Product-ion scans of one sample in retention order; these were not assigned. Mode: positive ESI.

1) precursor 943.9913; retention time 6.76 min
strong (>30%): 943.985
medium (5-30%): 233.100 275.149 289.141 298.186 309.192 309.273 323.285 352.260 367.228 385.238 427.192 453.288 529.124 542.646 601.724 612.348 618.135 619.423 620.966 633.263 636.343 661.711 668.695 678.012 697.160 706.797 727.551 771.033 841.017 842.783 863.758 894.923 937.639 941.607 941.661

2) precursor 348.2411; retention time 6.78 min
strong (>30%): 293.177 311.187 348.239
medium (5-30%): 86.102 98.103 105.070 108.085 109.103 123.120 130.997 135.120 150.143 167.021 167.144 205.033 209.080 219.209 223.051 223.103 230.137 237.220 238.219 239.232 241.118 255.226 256.240 277.104 311.257 312.182 312.385 315.183 319.141 329.212 329.275 330.278 333.197

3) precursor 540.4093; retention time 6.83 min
strong (>30%): 227.199 228.205 540.411
medium (5-30%): 147.101 229.202 327.200 377.182 387.202 392.193 421.248 426.267 427.213 430.775 439.214 457.225 460.218 492.983 502.497 509.322 519.004 523.413 526.232
weak (<5%): 209.134 270.249 315.220 458.204 523.195 538.227

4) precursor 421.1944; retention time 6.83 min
strong (>30%): 271.194 325.268 326.279 359.249 421.194
medium (5-30%): 200.011 253.180 267.165 269.174 271.265 274.904 287.202 289.210 290.202 291.207 303.272 315.195 327.250 339.223 341.237 360.248 363.681 379.212 383.243 405.234

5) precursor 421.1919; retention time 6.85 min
strong (>30%): 169.017 269.176 271.191 289.208 297.208 315.219 316.224 325.272 344.141 348.249 359.250 360.248 421.190
medium (5-30%): 98.986 182.083 183.087 281.188 285.194 298.207 298.996 305.202 309.173 311.188 317.252 319.188 326.286 341.249 342.252 350.890 355.257 377.218 378.261 388.226 401.214 405.221 406.229

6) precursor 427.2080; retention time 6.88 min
strong (>30%): 427.211
medium (5-30%): 142.941 188.036 197.090 202.962 287.112 324.331 327.321 363.249 390.920 417.252 425.226 425.308
weak (<5%): 186.948 207.049 290.892 299.189 317.201 341.842 347.256 347.311 353.328 359.004 360.186 371.203

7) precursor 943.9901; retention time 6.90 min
strong (>30%): 943.995
medium (5-30%): 143.105 279.159 325.268 336.115 341.178 343.193 354.872 387.204 431.210 452.711 454.224 465.216 494.506 510.778 594.076 605.416 609.510 689.553 694.900 733.157 773.357 854.469 907.613 940.588 941.207 941.632
weak (<5%): 395.221 569.247 572.748 623.743 676.685 737.665 818.348 885.088 900.476

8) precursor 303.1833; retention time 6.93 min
strong (>30%): 303.184
medium (5-30%): 102.053 226.169 237.987 249.156 256.241 267.171 285.171

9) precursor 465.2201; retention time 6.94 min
strong (>30%): 369.298 465.221
medium (5-30%): 204.142 248.939 254.188 261.138 269.180 271.193 275.182 287.186 289.208 297.211 307.220 308.219 314.214 315.221 316.224 316.337 327.072 329.147 341.228 353.310 354.910 359.251 360.253 378.847 385.263 385.328 403.279 404.289 438.185 449.257 449.303 463.249 463.275 463.316

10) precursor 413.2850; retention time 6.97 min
strong (>30%): 413.287
medium (5-30%): 115.954 189.012 210.090 249.049 273.184 296.888 300.888 303.174 308.229 320.257 361.971 370.206 379.309 391.206 396.259 398.257 411.277

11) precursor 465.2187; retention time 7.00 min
strong (>30%): 369.297 449.251 465.218
medium (5-30%): 107.071 163.027 227.031 269.172 271.189 272.222 287.192 288.200 289.138 289.206 297.089 297.213 298.216 299.060 306.201 315.220 340.886 341.234 352.243 356.063 359.238 377.254 380.386 385.241 385.270 403.275 404.280 421.284 422.080 427.250 448.227 449.205 463.332

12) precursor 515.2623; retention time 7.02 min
strong (>30%): 515.263
medium (5-30%): 350.403 513.237 513.364
weak (<5%): 175.998 177.110 177.161 221.115 243.099 290.895 309.251 309.283 363.234 371.282 385.358 387.268 395.182 395.316 397.270 411.706 418.053 432.306 433.282 440.271 467.250 467.833 475.027 495.374 507.999 512.255 512.346

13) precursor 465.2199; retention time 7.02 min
strong (>30%): 223.061 225.054 297.207 299.072 300.063 315.219 369.290 385.275 404.285 465.218
medium (5-30%): 125.094 137.094 186.997 193.129 249.151 251.168 253.180 259.251 266.032 269.977 271.205 272.292 281.891 287.080 301.052 352.215 355.065 369.354 382.312 384.855 392.827 419.845 427.364 445.100 449.264 463.317

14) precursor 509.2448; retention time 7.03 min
strong (>30%): 509.243
medium (5-30%): 253.185 269.179 271.201 287.199 297.209 315.220 333.232 359.244 403.280 404.274 429.288 447.291
weak (<5%): 189.043 207.054 227.121 227.202 238.956 271.171 273.199 290.205 298.212 299.923 357.967 361.252 386.883 405.285 424.850 430.292 430.828 448.305 466.246 467.246 492.281 502.145 507.502

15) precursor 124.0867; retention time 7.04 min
strong (>30%): 124.087
medium (5-30%): 107.067

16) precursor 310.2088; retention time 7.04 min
strong (>30%): 310.205
medium (5-30%): 85.105 99.117 166.093 201.172 202.121 205.080 210.125 219.070 221.041 237.214 249.181 260.121 272.887 274.179 278.145 293.224 306.097 308.344
weak (<5%): 291.877

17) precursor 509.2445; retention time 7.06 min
strong (>30%): 509.245
medium (5-30%): 271.194 289.203 315.223 359.249 385.266 403.272 429.292 447.302 448.303
weak (<5%): 184.098 189.044 207.054 243.892 251.086 251.166 253.182 269.172 270.177 272.196 287.192 298.218 308.860 321.927 333.230 337.872 341.236 352.681 377.249 404.270 409.175 427.280 430.303 480.511 498.484 507.521

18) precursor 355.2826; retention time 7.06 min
strong (>30%): 95.086 131.097 134.116 141.135 148.074 149.133 155.145 166.162 168.144 197.194 245.225 263.238 264.234 264.267 288.923 332.344 338.276 339.179 353.244 353.259
medium (5-30%): 204.182 244.911 245.150 245.869 327.110

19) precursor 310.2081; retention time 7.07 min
strong (>30%): 310.212
medium (5-30%): 187.097 238.152 275.000 284.222 289.125 293.277
weak (<5%): 275.164

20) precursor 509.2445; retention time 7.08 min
strong (>30%): 509.243
medium (5-30%): 251.172 289.200 307.214 315.223 359.241 403.276 429.280 447.299
weak (<5%): 125.097 147.117 149.023 185.147 189.044 251.097 253.191 269.177 269.253 271.196 272.196 274.181 287.186 303.159 369.879 383.449 386.258 422.285 427.279 430.282 448.304 451.495 490.053 496.296 498.135 507.497 507.665

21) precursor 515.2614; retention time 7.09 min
strong (>30%): 515.259
medium (5-30%): 133.085 177.114 285.283 435.369 436.370
weak (<5%): 85.099 89.066 146.088 149.021 217.100 231.137 241.242 245.134 294.215 309.186 327.208 329.305 330.326 336.887 381.730 383.108 390.755 391.380 395.308 413.161 421.259 427.070 433.322 435.425 438.836 488.812 503.305 505.306 513.254 513.381

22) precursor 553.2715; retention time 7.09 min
strong (>30%): 553.272
medium (5-30%): 240.133 255.234 257.237 271.195 289.200 315.216 317.173 341.237 385.264 403.273 447.299 473.312 509.240 512.253
weak (<5%): 174.939 177.109 181.040 189.046 255.197 256.232 259.138 266.250 277.104 295.234 338.895 359.244 371.148 404.289 420.226 429.288 446.854 476.338 500.313 501.313 536.985

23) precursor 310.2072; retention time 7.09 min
strong (>30%): 310.208
medium (5-30%): 181.098 181.155 224.889 235.199 237.104 265.212 273.176 274.191 290.899
weak (<5%): 240.152 258.882

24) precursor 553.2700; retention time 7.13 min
strong (>30%): 553.269
medium (5-30%): 189.046 251.080 253.180 271.190 289.205 299.196 311.192 359.246 377.255 403.273 429.282 430.290 473.321 474.320 551.447
weak (<5%): 133.085 255.183 269.182 269.250 287.199 290.215 300.207 307.210 312.192 315.225 315.349 317.235 341.235 341.896 385.252 421.301 447.290 449.300 475.318 551.387

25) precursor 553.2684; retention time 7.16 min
strong (>30%): 473.313 553.272
medium (5-30%): 207.055 233.074 251.076 253.177 271.195 288.199 341.236 359.247 403.274 468.351 474.320
weak (<5%): 89.063 181.051 239.230 251.166 259.092 269.175 271.887 272.201 297.221 299.198 315.292 316.183 346.236 360.269 364.716 386.264 447.296 448.310 455.381 471.980 518.391 527.989 537.005

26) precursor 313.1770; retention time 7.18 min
strong (>30%): 313.174
medium (5-30%): 111.118 146.996 199.083 205.088 245.101 248.254 260.128 293.175 293.295 297.246 311.183 311.225

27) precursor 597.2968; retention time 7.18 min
strong (>30%): 597.296
medium (5-30%): 207.055 233.069 251.090 253.185 271.194 283.267 360.251 377.262 385.259 447.298 517.342 518.339
weak (<5%): 189.041 190.050 265.148 277.097 295.082 295.239 297.208 311.197 315.211 331.236 361.242 401.258 429.288 432.293 444.308 445.346 449.308 450.254 473.329 519.346 556.211 581.390 592.025

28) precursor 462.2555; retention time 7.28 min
strong (>30%): 283.263 444.246 462.256
medium (5-30%): 284.063 284.274 324.315 336.254 386.321 391.221 401.330 417.156 445.249
weak (<5%): 101.069 173.011 247.023 292.048 298.207 336.882 357.304 369.285 370.066 376.957 386.174 406.168 408.163 413.248 416.268 417.209 440.199 445.329 445.376 446.254 455.854 457.736 458.304 460.302

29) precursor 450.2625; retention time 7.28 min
strong (>30%): 450.262
medium (5-30%): 149.131 250.005 323.223 367.842 416.275
weak (<5%): 152.960 184.947 239.147 245.118 311.184 321.196 327.899 341.310 369.307 382.183 384.850 387.424

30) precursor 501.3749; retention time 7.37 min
strong (>30%): 501.370
medium (5-30%): 144.006 173.154 184.077 207.109 226.956 228.100 231.016 283.273 303.224 313.884 322.850 327.202 353.285 378.716 390.894 405.233 407.264 420.827 471.212 478.218 480.233 483.959 498.235 498.282 499.295 499.365
weak (<5%): 382.103 471.962

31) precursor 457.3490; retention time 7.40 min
strong (>30%): 455.339 457.345
medium (5-30%): 208.963 230.941 271.193 278.133 329.880 339.210 339.312 343.216 346.219 357.223 359.148 361.191 371.248 385.224 413.213 421.192 448.265 455.016 455.261
weak (<5%): 274.207

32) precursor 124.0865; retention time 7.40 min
strong (>30%): 124.089
medium (5-30%): 97.073

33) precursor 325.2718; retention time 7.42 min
strong (>30%): 325.270
medium (5-30%): 80.946 295.922
weak (<5%): 172.981 182.929 212.887 230.871 263.058 264.128 284.150 307.186 323.253

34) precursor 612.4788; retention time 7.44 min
strong (>30%): 117.088 143.102 145.125 217.183 255.232 273.163 325.204 337.208 555.272 595.486 612.476
medium (5-30%): 134.030 215.161 245.223 309.278 310.278 342.189 355.227 412.842 443.251 443.323 490.176 495.318 505.208 528.357 553.499 565.085 585.038 589.366 592.425 594.433 596.043 596.478 601.421 610.409 610.546

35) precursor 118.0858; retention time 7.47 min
strong (>30%): 118.086
medium (5-30%): 89.010 100.023

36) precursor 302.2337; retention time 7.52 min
strong (>30%): 231.086 261.167 302.232
medium (5-30%): 183.118 211.205 229.221 240.237 243.881 284.015

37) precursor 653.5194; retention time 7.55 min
strong (>30%): 131.107 203.164 650.423 650.922 651.425 653.520
medium (5-30%): 133.085 143.109 145.122 149.120 217.178 221.175 275.222 283.263 293.227 347.281 348.280 365.303 419.343 437.349 651.929
weak (<5%): 162.066 199.170 276.226 341.193

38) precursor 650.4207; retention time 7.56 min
strong (>30%): 650.422
medium (5-30%): 131.106 145.121 203.164 217.179 275.223 347.279 647.946 648.435
weak (<5%): 89.060 133.084 149.119 163.135 177.114 201.151 214.113 221.138 221.165 235.200 289.164 289.236 293.231 328.205 388.777 419.348 437.349 498.022 527.296 527.789 527.825 581.508 628.855 639.428 640.935 647.206 647.415

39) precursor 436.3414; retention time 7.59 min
strong (>30%): 214.177 255.230 436.340
medium (5-30%): 97.099 137.972 220.975 253.120 256.232 270.201 270.248 302.221 305.195 338.096 361.340 372.322 387.170 387.257 409.783 416.848 417.331 419.185
weak (<5%): 255.725 271.986 318.671 398.847 418.828

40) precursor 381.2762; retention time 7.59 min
strong (>30%): 381.276
medium (5-30%): 85.107 183.172 199.161 360.888 379.226
weak (<5%): 182.979 378.687 379.316

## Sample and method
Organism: Homo sapiens
Mass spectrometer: maXis
Preparation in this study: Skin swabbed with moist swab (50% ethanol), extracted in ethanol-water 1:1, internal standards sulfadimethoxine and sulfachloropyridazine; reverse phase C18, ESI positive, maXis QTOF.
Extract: ethanol-water 1:1
Material: facial skin swab
Method: C18 reverse phase, ESI positive, maXis
Clinical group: healthy
Study: Shiseido skin samples
Accession: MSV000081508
